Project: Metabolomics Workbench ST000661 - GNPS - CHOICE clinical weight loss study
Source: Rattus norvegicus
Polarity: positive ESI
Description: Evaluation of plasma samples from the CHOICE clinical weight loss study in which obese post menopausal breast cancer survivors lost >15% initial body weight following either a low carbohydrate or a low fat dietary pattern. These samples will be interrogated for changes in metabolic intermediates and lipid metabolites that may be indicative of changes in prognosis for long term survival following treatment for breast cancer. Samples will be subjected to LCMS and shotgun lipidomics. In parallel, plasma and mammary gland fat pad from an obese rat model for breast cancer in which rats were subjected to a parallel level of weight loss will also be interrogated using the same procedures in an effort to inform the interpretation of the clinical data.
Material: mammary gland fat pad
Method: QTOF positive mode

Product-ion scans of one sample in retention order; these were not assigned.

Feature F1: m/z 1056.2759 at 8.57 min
1056.273:100 371.101:27 355.070:25 445.119:18 429.087:15 341.019:9 281.052:6 266.999:4 519.138:3 503.107:3 297.083:2 415.036:1 601.517:1 223.063:1

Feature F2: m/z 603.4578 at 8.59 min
603.461:100 293.212:31 275.200:2 95.089:2 135.118:2 601.630:1 265.254:1 171.103:1 81.073:1 121.101:1 67.059:1 263.235:1 123.118:1

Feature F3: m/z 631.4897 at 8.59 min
262.254:100 263.257:72 631.493:35 613.610:34 293.212:16 280.264:14 281.267:11 250.253:10 601.609:8 251.258:6

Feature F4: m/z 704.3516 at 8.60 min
407.317:100 184.074:59 686.561:21 281.047:14 209.033:12 599.508:10 424.259:8 372.112:8 261.245:7

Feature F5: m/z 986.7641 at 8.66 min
986.766:100 575.501:20 601.516:15 529.389:3 527.371:2 541.389:2 577.518:2 517.388:2 337.274:2 339.289:1 553.388:1 809.624:1 313.274:1 515.368:1 863.709:1 917.723:1 935.733:1 599.498:1

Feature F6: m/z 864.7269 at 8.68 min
864.723:100 535.470:23 591.462:19 829.697:16 605.479:16 813.692:13 537.488:9 293.211:8 587.468:6 575.467:6 846.718:5 847.722:5 573.449:5 615.498:4 184.074:4 547.433:4 811.683:4 589.485:3

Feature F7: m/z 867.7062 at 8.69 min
867.707:100 849.695:15 613.481:13 573.486:8 587.466:7 611.466:4 589.482:2 767.620:2 277.216:2 595.470:1 727.586:1 557.455:1 585.451:1 864.952:1 753.605:1 726.645:1 631.490:1 629.483:1

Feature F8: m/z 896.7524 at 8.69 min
896.746:100 589.482:21 551.503:21 721.595:10 878.726:8 845.721:7 467.372:6 605.476:4 616.495:3 614.487:3 615.490:3 505.389:3 277.216:2 602.521:2 561.482:2 796.638:1 601.512:1 613.483:1

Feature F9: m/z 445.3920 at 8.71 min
341.019:100 429.090:60 427.359:57 165.092:34 147.067:20 139.077:19 307.300:18 417.373:18 324.988:16 207.033:13 399.363:12 403.356:12 73.050:8 231.138:8 137.060:7 289.287:7 385.350:7 409.356:7

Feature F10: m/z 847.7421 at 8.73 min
184.074:100 662.616:55 591.484:23 590.486:14 185.077:13 552.509:6 605.479:5 553.510:5 829.702:5 537.486:4 661.609:4 589.480:4 844.991:4 845.051:3 551.503:3

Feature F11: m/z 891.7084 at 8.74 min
611.463:100 840.714:91 613.480:89 856.709:89 562.490:70 614.483:67 597.486:57 599.499:56 561.485:38 838.698:35 576.470:34 277.217:32 873.728:31 632.497:24 575.469:20 592.464:20 598.491:16 564.506:16

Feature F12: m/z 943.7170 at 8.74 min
943.726:100 783.608:40 771.608:16 797.624:15 831.631:14 817.615:3 925.731:2 599.495:1

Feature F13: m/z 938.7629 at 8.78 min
938.760:100 577.519:28 493.388:13 467.373:12 539.394:5 505.387:5 553.410:4 527.393:3 479.371:3 513.378:3 313.274:3 812.661:2 339.289:2 826.674:2 935.782:2 463.377:2 565.407:2 437.361:2

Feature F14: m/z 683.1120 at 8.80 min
409.331:100 577.518:92 383.315:68 549.487:6 265.253:5 578.519:5 381.299:4 411.346:4

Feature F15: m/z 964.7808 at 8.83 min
964.778:100 603.533:34 493.388:21 505.386:9 539.393:6 553.409:5 339.290:4 503.373:4 577.517:4 491.373:4 519.403:3 579.530:3 531.401:3 507.404:3 463.378:3 565.409:2 495.404:2 838.678:2

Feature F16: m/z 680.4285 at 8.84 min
575.503:100 383.314:55 407.313:47 663.452:28 607.564:15 577.521:14 409.341:12 551.320:5

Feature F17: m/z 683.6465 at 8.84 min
578.521:100 410.335:77 409.331:57 384.319:50 383.315:42 577.518:16 382.302:3 265.252:3 666.570:3 381.299:3

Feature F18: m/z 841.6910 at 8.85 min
841.690:100 613.481:76 561.450:45 547.471:42 277.216:26 587.467:4 559.436:3 615.495:3 585.450:3

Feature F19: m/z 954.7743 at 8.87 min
954.767:100 919.734:15 903.742:15 936.760:10 615.496:6 599.501:5 901.719:5 601.516:5 625.517:4 639.495:4 637.481:3 819.648:3 627.530:2 631.490:2 655.490:2 824.646:2 937.744:2 623.502:2

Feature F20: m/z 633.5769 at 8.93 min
264.269:100 265.272:68 615.624:34 282.279:14 283.283:11 252.268:10 603.625:7 253.271:7 293.211:3 369.391:3 631.627:3

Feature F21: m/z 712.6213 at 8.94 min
712.621:100 607.547:28 606.541:19 411.339:18 410.322:17 409.320:15 412.351:14 413.353:13 414.360:13 605.545:11 415.360:9 408.321:7 648.677:7 414.376:6 337.266:4 438.352:3 430.304:3 710.337:3

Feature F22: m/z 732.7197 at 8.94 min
714.708:100 184.073:72 632.631:53 732.723:50 549.482:45 411.345:44 264.269:32 364.357:28 431.317:17 475.369:16 476.386:15 614.637:15 715.592:13 614.619:11 459.343:10 287.237:10 547.467:9 203.180:9

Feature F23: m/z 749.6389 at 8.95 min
435.345:100 601.515:94 437.356:86 547.471:23 493.380:23 59.064:20 577.513:19 517.414:16 507.405:14 489.403:13 576.506:13 265.252:13 437.396:12 629.554:11 537.480:9 184.073:8 463.373:8 491.370:7

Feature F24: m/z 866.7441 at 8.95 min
866.738:100 537.487:40 589.481:29 575.466:27 831.705:21 815.708:14 573.485:9 559.472:9 277.217:7 848.734:7 813.697:5 261.220:4 686.682:4 603.497:3 561.451:3 797.694:2 748.647:2 259.206:2

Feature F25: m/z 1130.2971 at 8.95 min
1130.292:100 355.070:20 371.101:20 445.118:14 429.087:9 341.018:6 281.049:5 503.106:2 519.137:2 267.000:2 297.081:1 223.064:1 415.038:1 537.493:1

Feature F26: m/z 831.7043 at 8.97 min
831.703:100 537.486:27 589.481:22 575.464:19 600.504:16 532.406:10 813.693:8 602.520:7 277.216:7 534.425:6 814.670:5 599.503:5 601.519:5 533.419:5 531.404:4 603.495:4 690.644:3 561.453:3

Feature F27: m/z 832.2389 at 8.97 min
832.241:100 355.070:31 281.051:12 503.110:7 429.090:7 221.085:5 537.489:5 341.018:4 575.469:4 577.122:3 415.036:3 267.000:3 815.197:3 147.066:2 295.104:2 599.503:2 600.505:2 207.032:2

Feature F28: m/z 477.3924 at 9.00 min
477.388:100 403.356:12 121.103:5 195.042:4 95.087:3 79.055:3

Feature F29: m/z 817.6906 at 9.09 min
817.693:100 561.451:50 589.483:47 523.471:31 277.217:26 489.393:5 533.417:5 184.073:5 617.513:4 599.500:3 491.411:2 799.565:2 151.112:2

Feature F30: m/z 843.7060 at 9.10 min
843.706:100 615.498:61 549.488:61 561.451:44 587.466:42 277.217:41 589.482:33 179.144:3 151.113:3 719.580:2 351.254:2

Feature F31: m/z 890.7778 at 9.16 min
890.771:100 855.741:97 575.502:49 601.517:37 573.486:33 599.502:31 873.746:24 617.507:13 591.490:10 577.515:10 790.680:7 578.522:7 616.499:7 579.526:7 590.485:6 837.729:5 593.506:4 603.531:4

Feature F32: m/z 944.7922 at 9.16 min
944.784:100 909.753:19 893.756:16 615.533:16 613.484:13 926.785:9 629.511:8 631.493:8 645.511:8 891.740:6 617.550:6 919.738:5 647.520:4 809.660:3 597.491:3 629.475:3 601.513:2 927.757:2

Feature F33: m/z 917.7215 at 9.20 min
917.719:100 882.760:42 602.520:13 600.504:11 599.501:8 601.516:7 900.764:5 577.518:3 604.535:2 615.492:2 618.511:2 864.748:2 635.463:2 637.477:2 589.477:1 881.754:1 617.506:1 317.208:1

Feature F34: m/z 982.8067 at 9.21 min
982.804:100 931.773:24 601.518:23 947.766:22 665.512:12 964.792:8 929.753:8 649.517:7 667.530:6 653.548:5 615.496:4 651.536:4 603.536:4 807.647:3 339.292:3 847.687:3 565.421:2 337.272:2

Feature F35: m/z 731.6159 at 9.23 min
731.614:100 713.605:12 475.378:11 264.268:9 503.503:6 401.340:5 313.274:5 265.271:5 184.074:3 502.496:2 671.457:2 475.411:1 339.291:1 383.338:1 633.517:1 475.470:1 419.358:1 493.409:1

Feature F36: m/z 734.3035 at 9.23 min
184.075:100 265.277:32 264.271:29 437.363:12

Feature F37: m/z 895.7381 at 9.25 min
613.482:100 615.497:87 895.736:76 601.518:65 277.218:31

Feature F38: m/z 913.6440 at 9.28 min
896.740:100 616.503:85 615.498:49 600.509:43 614.487:38 599.503:24 602.523:23 613.482:22 878.731:19 601.518:15 895.734:12 277.218:8 598.491:7 797.626:6 597.490:4 278.222:4 770.602:3 592.500:3

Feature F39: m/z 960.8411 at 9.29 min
925.777:100 909.779:95 631.559:54 907.764:38 630.555:28 615.490:27 643.532:25 645.539:23 942.798:23 629.543:17 614.485:17 661.535:14 825.687:14 613.486:13 601.518:12 644.531:12 617.510:11 627.532:10

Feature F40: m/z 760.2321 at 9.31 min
453.393:100 184.073:87 453.418:40 491.425:31 263.241:30 561.499:30 519.437:28 505.419:28 563.499:22 491.400:21 185.087:17 265.281:15 479.409:14 479.428:14 264.261:8 577.508:7 123.120:7

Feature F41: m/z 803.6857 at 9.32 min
803.679:100 785.590:20 785.752:19 184.073:8 578.526:8 59.066:6 786.640:5 529.383:5 533.419:4 504.512:4 586.486:3 577.539:3 530.390:3 504.370:3 604.531:3 575.503:3 551.510:3 506.408:3

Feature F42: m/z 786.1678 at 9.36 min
264.268:100 262.252:65 503.500:25 265.273:24 500.479:23 502.502:19 280.263:14 501.478:12 502.486:12 184.068:11 504.498:10 266.273:10 263.257:9 491.399:9 505.489:5 491.453:5 485.334:5 439.378:5

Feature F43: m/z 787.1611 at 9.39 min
575.505:100 489.391:61 465.399:61 184.074:36 268.263:24 266.254:21 506.493:20 491.401:19 256.264:17 784.208:16 599.524:14 250.256:14 248.240:9 549.472:9 465.424:8 296.301:8 341.306:7 599.501:7

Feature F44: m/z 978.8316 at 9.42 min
978.826:100 633.579:11 615.501:8 893.713:6 927.805:4 645.548:4 943.791:4 616.500:3 784.577:3 925.782:3 960.729:2 601.535:2 617.520:2 661.537:2 960.806:2 631.496:2 631.529:2 493.386:2

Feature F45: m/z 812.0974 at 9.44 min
521.453:100 549.484:84 439.378:75 493.422:72 465.392:39 467.407:31 552.503:19 577.515:13 618.006:10 155.144:7 184.076:7 265.256:7 495.444:6 211.208:5 580.540:5 264.266:5 551.511:5 123.119:5

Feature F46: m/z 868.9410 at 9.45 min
577.518:100 551.502:61 579.524:38 578.522:27 833.756:21 851.763:19 591.495:18 595.517:16 576.506:15 594.508:13 553.511:11 574.491:11 550.492:10 549.488:10 552.506:9 593.505:9 573.484:8 565.483:7

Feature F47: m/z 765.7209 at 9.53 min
576.504:100 492.411:97 468.410:86 491.407:81 467.408:80 548.473:73 575.501:66 520.442:61 519.439:36 547.470:35 466.397:29 465.393:20 604.537:17 494.426:16 263.237:14 578.519:13 748.651:10 264.241:9

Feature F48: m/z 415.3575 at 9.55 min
415.358:100 151.076:88 355.069:39 191.107:29 177.092:27 205.122:20 266.998:14 397.338:5 201.128:5 135.085:4 165.089:4 331.270:3 123.083:3 219.141:3 165.106:3 131.088:3 163.113:3 187.111:3

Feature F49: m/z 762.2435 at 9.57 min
264.270:100 504.510:23 280.265:13 265.272:12 184.074:11 758.694:10 124.999:4 266.284:4

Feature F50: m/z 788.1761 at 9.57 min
769.624:100 265.271:47 504.514:43 184.076:40 601.519:32 266.284:30 493.422:27 491.404:27 264.275:26 573.478:15 505.508:11 282.278:8 185.082:7 265.290:6 519.431:6 125.001:4

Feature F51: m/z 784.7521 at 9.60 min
784.754:100 264.270:31 502.498:21 262.254:5 528.513:2 500.482:2 280.266:2 184.074:1 782.274:1

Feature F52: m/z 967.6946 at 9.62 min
195.037:100 950.784:37 932.766:22 668.535:19 620.533:17 652.543:16 604.544:16 618.521:14 949.753:14 879.703:14 667.534:14 949.793:12 617.511:10 666.520:10 950.740:9 670.540:8 116.970:8 619.524:8

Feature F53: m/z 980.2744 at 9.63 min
980.278:100 281.052:27 429.092:22 355.069:7 221.090:7 963.241:6 891.613:5 415.032:5 503.105:5 207.033:3 501.522:3 355.086:3 295.103:2 967.710:1 341.016:1

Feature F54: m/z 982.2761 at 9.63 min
982.284:100 281.054:16 431.091:13 283.062:11 221.085:10 429.101:7 355.072:6 430.098:6 416.041:5 415.057:5 357.072:5 603.531:5 505.114:5 429.080:3

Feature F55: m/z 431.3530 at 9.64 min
237.083:100 195.036:75 116.969:25 165.091:15 166.095:14 167.097:6 167.070:6 134.980:5 164.084:4 385.356:4 191.108:4 151.076:3

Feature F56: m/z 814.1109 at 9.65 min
184.074:100 264.269:78 265.268:69 467.423:64 599.517:59 628.526:56 263.256:48 530.522:43 788.742:42 532.543:39 266.280:30 262.254:30 603.530:27 519.436:17 517.422:17 310.317:13 124.998:12 268.260:12

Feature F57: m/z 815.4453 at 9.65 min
519.440:100 599.502:73 467.410:45 799.673:39 468.412:35 626.522:26 184.072:25 577.522:25 797.662:20 576.505:19 355.068:17 517.427:14 542.421:13 625.526:13 541.425:12 575.499:12 798.650:12 601.515:11

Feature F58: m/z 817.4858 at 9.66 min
519.439:100 520.443:69 599.502:59 600.505:55 800.682:27 799.678:16 517.424:10 601.516:8 518.427:7 602.520:7 521.454:6 263.237:5 522.457:4 545.455:4 573.486:3

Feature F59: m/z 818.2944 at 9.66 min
520.443:100 600.504:76 519.439:58 800.681:32 599.501:26 518.426:10 602.519:10 522.457:7 517.423:6 521.450:6 601.512:6 263.237:4 548.471:4 572.473:4 782.669:4 546.456:4

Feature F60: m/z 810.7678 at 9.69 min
551.501:100 810.768:89 184.073:31 264.269:18 262.254:11 523.470:11 530.528:9 528.514:6

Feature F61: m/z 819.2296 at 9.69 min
521.448:100 520.443:95 601.509:91 801.686:62 519.436:48 600.502:47 603.525:24 518.428:19 522.457:19 523.463:18 602.518:14 545.446:13 599.502:11 573.475:11 549.476:10 575.493:10 544.441:10 577.510:10

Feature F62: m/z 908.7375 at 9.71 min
891.705:100 577.519:43 591.535:35 873.690:27 603.538:26 635.526:26 611.459:15 873.786:15 575.503:14 579.535:13 609.510:11 605.555:10 607.489:9 617.505:8 589.522:8 599.501:8 617.548:8 597.492:6

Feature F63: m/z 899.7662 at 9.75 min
899.759:100 617.510:28 615.498:26 605.548:14 603.533:8 277.217:7 619.525:5 577.515:2 601.517:2 643.533:2 602.519:1 599.500:1 579.531:1 600.515:1 593.509:1 619.464:1 882.742:1

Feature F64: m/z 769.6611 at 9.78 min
580.526:100 495.431:96 579.524:85 496.436:79 469.416:76 494.428:56 468.412:53 470.419:44 551.494:37 552.497:36 578.521:32 523.462:30 524.466:29 467.406:16 522.460:16 497.446:14 550.491:14 498.451:13

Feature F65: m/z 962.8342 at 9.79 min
962.831:100 633.582:33 927.806:26 615.500:25 911.808:24 645.547:15 944.817:11 661.530:11 651.529:10 603.537:9 945.738:8 945.650:7 493.389:7 909.780:6 599.500:5 617.517:5 893.732:5 635.594:4

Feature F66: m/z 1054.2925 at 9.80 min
1054.294:100 355.071:19 429.087:11 281.053:9 503.106:9 221.085:5 341.017:4 577.126:3 415.034:3 1037.270:3 295.100:2 207.033:2 369.124:1 489.058:1 400.985:1 267.000:1 147.067:1 1021.241:1

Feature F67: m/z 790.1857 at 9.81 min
265.273:100 266.276:93 265.291:77 264.265:76 184.069:74 371.117:56 605.536:54 519.433:33 492.513:32 185.081:20 533.550:17

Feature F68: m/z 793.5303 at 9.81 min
576.506:100 520.444:83 496.444:79 495.441:74 519.440:69 575.503:62 548.475:49 547.472:34 494.428:30 604.538:28 493.425:26 603.534:15 522.459:10 492.413:8 521.455:8 263.238:6 491.408:6 776.681:6

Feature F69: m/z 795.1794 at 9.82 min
577.508:100 521.446:80 496.443:78 520.443:73 497.447:69 576.506:66 495.436:50 549.477:44 548.474:36 605.537:25 494.427:24 519.441:23 575.501:16 604.536:14 493.421:14 547.472:9 522.458:7 523.461:7

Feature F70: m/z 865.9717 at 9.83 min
592.503:100 848.737:63 579.527:50 552.511:43 591.498:30 605.539:29 606.539:22 575.520:20 553.519:20 550.494:19 577.516:18 578.512:17 580.524:16 577.537:15 578.536:14 604.559:12 847.676:11 566.475:10

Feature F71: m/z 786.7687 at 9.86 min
786.766:100 264.269:31 184.074:21 502.500:12 530.526:8 784.282:2 614.623:1 548.539:1 308.301:1 520.502:1 185.076:1 264.305:1

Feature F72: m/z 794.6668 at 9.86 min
577.509:100 496.444:87 521.447:84 520.443:78 497.447:77 576.506:67 495.437:48 605.541:39 549.477:35 548.475:26 493.418:25 519.440:25 492.412:20 604.535:20 494.427:19 575.504:15 579.525:9 547.472:8

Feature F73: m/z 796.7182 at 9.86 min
796.720:100 497.447:21 522.447:20 577.514:19 498.448:18 579.519:16 578.514:15 521.447:14 496.442:13 495.433:12 655.564:11 523.453:10 520.444:10 551.492:8 499.451:8 607.546:7 493.413:7 550.477:6

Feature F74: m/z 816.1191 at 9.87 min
184.074:100 797.668:57 265.275:42 521.456:38 532.537:37 519.439:36 558.553:28 263.258:25 503.483:15 264.264:15 263.277:15 341.028:12 221.086:10 356.068:9 601.518:8 266.276:8 533.532:8 337.282:6
